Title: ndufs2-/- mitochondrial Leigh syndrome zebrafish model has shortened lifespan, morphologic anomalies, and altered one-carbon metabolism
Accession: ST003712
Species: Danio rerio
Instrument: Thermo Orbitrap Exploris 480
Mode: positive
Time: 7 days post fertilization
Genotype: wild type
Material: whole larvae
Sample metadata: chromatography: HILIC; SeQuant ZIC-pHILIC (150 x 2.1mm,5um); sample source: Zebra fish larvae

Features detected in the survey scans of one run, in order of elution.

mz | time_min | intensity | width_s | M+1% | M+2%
136.062 | 6.05 | 7.8e4 | 23 | - | -
363.045 | 6.07 | 3.0e5 | 11 | - | -
175.036 | 6.07 | 2.8e5 | 11 | - | -
356.147 | 6.07 | 1.6e5 | 10 | - | -
135.030 | 6.07 | 1.4e5 | 7 | - | -
213.993 | 6.07 | 1.1e5 | 13 | - | -
474.127 | 6.07 | 1.1e5 | 9 | - | -
214.091 | 6.07 | 1.0e5 | 24 | - | -
511.263 | 6.07 | 1.0e5 | 16 | - | -
446.298 | 6.07 | 9.6e4 | 16 | - | -
170.118 | 6.07 | 9.3e4 | 13 | - | -
449.207 | 6.07 | 9.3e4 | 13 | - | -
135.003 | 6.07 | 8.9e4 | 7 | - | -
184.046 | 6.07 | 8.0e4 | 24 | - | -
747.421 | 6.07 | 7.8e4 | 19 | - | -
897.431 | 6.07 | 7.5e4 | 16 | - | -
140.002 | 6.10 | 1.0e6 | 49 | - | -
790.378 | 6.10 | 8.8e5 | 16 | 33 | 8
219.117 | 6.10 | 7.3e5 | 11 | - | -
142.035 | 6.10 | 4.8e5 | 40 | - | -
206.104 | 6.10 | 2.7e5 | 9 | - | -
487.325 | 6.10 | 1.8e5 | 21 | - | -
936.477 | 6.10 | 1.8e5 | 23 | - | -
152.061 | 6.10 | 1.6e5 | 6 | - | -
175.108 | 6.10 | 1.3e5 | 14 | - | -
684.367 | 6.10 | 1.2e5 | 19 | - | -
714.277 | 6.10 | 1.1e5 | 14 | - | -
211.106 | 6.10 | 1.1e5 | 9 | - | -
751.375 | 6.10 | 1.0e5 | 17 | - | -
343.061 | 6.10 | 9.1e4 | 10 | - | -
213.102 | 6.10 | 8.8e4 | 6 | - | -
628.384 | 6.10 | 8.7e4 | 17 | - | -
743.441 | 6.10 | 8.2e4 | 16 | - | -
330.060 | 6.10 | 8.1e4 | 13 | - | -
151.056 | 6.10 | 8.1e4 | 9 | - | -
531.351 | 6.10 | 7.5e4 | 16 | - | -
146.118 | 6.12 | 1.4e6 | 17 | 9 | -
245.161 | 6.12 | 1.4e6 | 13 | 16 | -
104.053 | 6.12 | 6.7e5 | 10 | - | -
206.150 | 6.12 | 3.9e5 | 9 | - | -
